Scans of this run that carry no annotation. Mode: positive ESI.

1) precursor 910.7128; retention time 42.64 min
strong (>30%): 283.140 628.634 650.667
medium (5-30%): 284.097 614.407 627.625 649.576 651.655 668.056 756.423 769.027 801.387 813.548 821.665 893.013
weak (<5%): 304.298 339.336 490.266 541.387 603.504 612.114 629.539 667.082 851.448 852.725 879.551

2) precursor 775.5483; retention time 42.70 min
strong (>30%): 503.350 686.724 716.608 733.021 747.903 757.589
medium (5-30%): 162.087 444.449 507.067 535.314 687.437 712.302 729.119

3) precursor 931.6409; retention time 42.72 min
strong (>30%): 286.959
medium (5-30%): 649.282 667.679 689.576 913.742
weak (<5%): 283.055 287.808 377.134 391.345 477.122 487.124 525.211 625.400 651.366 671.676 675.212 728.643 743.495 769.738 820.659 828.941 840.821 857.137 872.763 873.660 876.385 891.474 914.456

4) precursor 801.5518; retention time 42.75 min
strong (>30%): 184.047 219.190 451.451 461.281 632.060 680.668 695.539 704.610 742.602 758.482 783.416
medium (5-30%): 305.064 450.541 497.379 503.348 514.370 531.550 541.693 551.927 618.494 635.080 660.740 682.656 688.534 727.489 745.393 763.653 765.564

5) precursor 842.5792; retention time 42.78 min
strong (>30%): 184.073 262.253
medium (5-30%): 250.254 264.268 280.263 463.218 464.226
weak (<5%): 106.907 168.123 219.912 289.334 297.819 380.965 422.751 461.394 516.717 526.308

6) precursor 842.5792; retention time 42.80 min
strong (>30%): 500.565 518.530 768.519 824.576 842.580
medium (5-30%): 241.038 262.274 323.900 367.343 426.311 436.381 501.357 546.437 641.715 655.861 657.096 662.456 680.721 692.905 700.975 708.619 723.834 727.602 752.718 755.769 757.893 784.748 825.573

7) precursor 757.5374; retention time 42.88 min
strong (>30%): 184.071 339.226 739.550
medium (5-30%): 419.287 617.533 683.444 698.531 699.681 715.184 740.912
weak (<5%): 265.246 317.387 401.181 436.389 484.455 493.381 503.294 520.509 529.533 573.463 579.259 615.634 668.388 684.695 697.412 700.555 747.955 749.437

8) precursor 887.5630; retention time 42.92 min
strong (>30%): 545.319 627.605 857.209 869.794
medium (5-30%): 194.228 297.112 323.880 339.359 375.158 461.397 469.124 503.240 517.229 541.482 549.115 591.745 605.586 622.271 630.824 635.258 645.411 700.605 725.682 802.386 810.469 828.430 869.127 880.144

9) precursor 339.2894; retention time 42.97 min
strong (>30%): 247.168 265.196
medium (5-30%): 95.058 109.145 121.083 123.112 135.102 139.113 149.165 163.210 165.147 177.164 321.271
weak (<5%): 85.094 111.148 129.102 143.125 155.204 167.118 181.232 191.163 205.138 223.194 237.203 248.030 251.271 266.122 322.006

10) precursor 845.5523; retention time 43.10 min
strong (>30%): 265.263 283.111 503.579 505.302 507.322 827.607
medium (5-30%): 474.400 487.250 504.654 518.506 520.746 521.751 557.386 559.522 563.584 580.579 585.690 617.651 628.380 662.676 726.559 758.677 761.734 785.580 788.023 803.612 828.393 843.491

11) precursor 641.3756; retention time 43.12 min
strong (>30%): 517.622 585.465
medium (5-30%): 283.267 287.330 379.244 413.123 441.279 469.269 480.199 491.094 542.863 584.462 587.694 620.111 625.458
weak (<5%): 348.096 407.423 479.295

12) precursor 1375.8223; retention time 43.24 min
strong (>30%): 397.345 720.785 820.788 926.726 1045.713 1098.703 1209.454 1277.046 1287.715 1311.549 1340.187 1357.554 1362.515
medium (5-30%): 327.048 352.888 500.205 756.272 1229.873 1315.737 1332.740

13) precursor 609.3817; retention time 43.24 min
strong (>30%): 104.107 184.073
medium (5-30%): 136.912 142.144 185.076 236.913 247.778 260.870 365.312 467.227

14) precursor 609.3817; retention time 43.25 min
strong (>30%): 553.253 588.051 591.454
medium (5-30%): 155.098 186.938 221.183 233.286 255.236 277.212 313.067 367.416 406.117 409.255 549.155 602.004

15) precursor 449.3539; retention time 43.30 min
strong (>30%): 141.100 142.124 289.195 290.158 291.149
medium (5-30%): 308.193 309.251 393.249 431.469
weak (<5%): 109.128 149.015 150.018 221.991 260.959 266.931 293.308 307.193 317.267 373.367 389.300 390.319 413.474 432.322

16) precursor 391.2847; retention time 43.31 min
strong (>30%): 195.100 279.070 373.314
medium (5-30%): 177.086 181.029 212.083 261.285 263.301 287.202 321.289 331.250 348.191 355.243 374.243 375.228
weak (<5%): 135.167 213.073 221.206

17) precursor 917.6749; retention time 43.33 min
strong (>30%): 469.372 470.322 471.336
medium (5-30%): 286.991 657.576 819.604 843.745 857.590 899.663 900.562
weak (<5%): 424.425 464.093 615.910 635.465 647.436 653.523 684.519 734.445 756.727 769.485 788.412 854.768 859.699 872.825 884.614 887.522 901.189 908.411

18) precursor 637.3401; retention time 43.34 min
strong (>30%): 184.073 337.023 367.203 393.086 431.175 525.179 581.242 637.342
medium (5-30%): 147.117 185.077 225.067 239.046 243.018 255.078 281.130 311.140 315.136 337.191 375.112 385.214 429.219 469.118 605.314
weak (<5%): 161.036 179.047 297.125 353.187 541.345

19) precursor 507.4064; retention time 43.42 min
strong (>30%): 389.034 447.324 489.414
medium (5-30%): 197.120 225.128 281.007 301.044 306.290 333.242 343.152 347.323 367.307 395.204 408.280 462.988 471.414 477.530

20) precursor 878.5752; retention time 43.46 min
strong (>30%): 819.657
medium (5-30%): 453.398 535.733 596.379 618.517 676.720 791.730 818.029 818.784 820.614 822.800 860.884 861.905
weak (<5%): 395.183 430.364 539.361 579.500 582.005 598.581 636.496 693.640 739.959 778.742 793.546 834.555 842.637 847.761 873.224

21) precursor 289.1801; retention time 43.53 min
strong (>30%): 271.299
medium (5-30%): 89.043 97.118 104.996 106.988 152.983 164.950 179.150 187.109 191.158 226.967 229.186 245.077 248.963 253.087 272.149 272.954
weak (<5%): 106.092 128.159 257.112

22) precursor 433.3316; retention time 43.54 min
strong (>30%): 320.993 322.930
medium (5-30%): 208.914 210.897 275.118 318.887 377.111 415.295
weak (<5%): 133.045 141.018 212.926 277.319 282.949 293.178 321.971 324.027 336.984 343.043 345.041 361.310 373.365 378.047 398.175 399.465

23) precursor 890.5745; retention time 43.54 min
strong (>30%): 286.990
medium (5-30%): 184.073 287.994 728.464
weak (<5%): 125.039 130.025 260.820 381.080 406.980 444.735 444.757 496.590 659.365 840.797

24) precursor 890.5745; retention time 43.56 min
strong (>30%): 286.948
medium (5-30%): 269.027 288.071 385.166 394.043 494.530 572.578 591.093 629.651 638.426 648.767 700.699 705.795 787.699 803.677 814.541 827.711 830.387 831.662 872.693 874.446 881.318
weak (<5%): 593.280 596.343 612.656 707.845 792.928 886.602

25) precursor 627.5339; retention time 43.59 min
strong (>30%): 339.240 345.240 627.539
medium (5-30%): 163.145 265.194 271.200 289.268 340.247 341.301 553.577 571.538
weak (<5%): 135.117 145.059 161.016 165.094 175.143 177.030 187.133 189.179 191.150 201.069 205.057 215.143 247.231 321.314 327.295 361.318 535.464

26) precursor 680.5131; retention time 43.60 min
strong (>30%): 184.073
medium (5-30%): 185.077 186.078
weak (<5%): 125.000

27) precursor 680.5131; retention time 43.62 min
strong (>30%): 184.062
medium (5-30%): 216.990 262.319 264.174 290.283 430.301 464.559 485.458 518.385 535.225 567.504 592.413 602.630 608.102 609.688 621.273 639.451 656.364 657.337 661.361 662.684 663.846 664.974 668.725
weak (<5%): 185.027 421.793 480.693 522.428

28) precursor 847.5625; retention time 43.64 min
strong (>30%): 120.966 222.013
medium (5-30%): 124.037 184.073 223.017 264.271 265.273 339.289 389.308 509.252 749.553 818.219
weak (<5%): 143.905 216.817 222.829 253.070 317.194 376.398 406.736 454.433 474.805 490.995 491.014 541.068 601.388 700.868 726.023 768.908

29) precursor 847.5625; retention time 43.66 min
strong (>30%): 222.039 459.301 509.338 648.591 746.517 829.473
medium (5-30%): 265.319 389.393 486.509 504.834 564.529 587.680 661.729 662.607 663.669 684.908 699.314 701.610 745.566 749.879 785.822 787.590 788.746 790.674 791.340 819.974 837.821 838.739

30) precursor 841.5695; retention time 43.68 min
strong (>30%): 767.484 823.579
medium (5-30%): 287.076 313.005 384.344 415.384 463.382 485.340 502.226 503.305 557.334 563.513 577.314 601.269 656.785 722.324 730.219 732.690 743.392 781.966 782.773 785.416 794.402 824.589
weak (<5%): 529.035 633.666 672.367 768.297

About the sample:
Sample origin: Homo sapiens
Acquired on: LTQ Orbitrap Velos
This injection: strain: Calu-3; time: 48 h; material: cultured lung cells, lipid extract; method: lipidomics LC-MS/MS, positive mode, C18 column, LTQ Orbitrap Velos; treatment: mock infection; extract: MPLEx chloroform/methanol, organic phase (lipids)
Title: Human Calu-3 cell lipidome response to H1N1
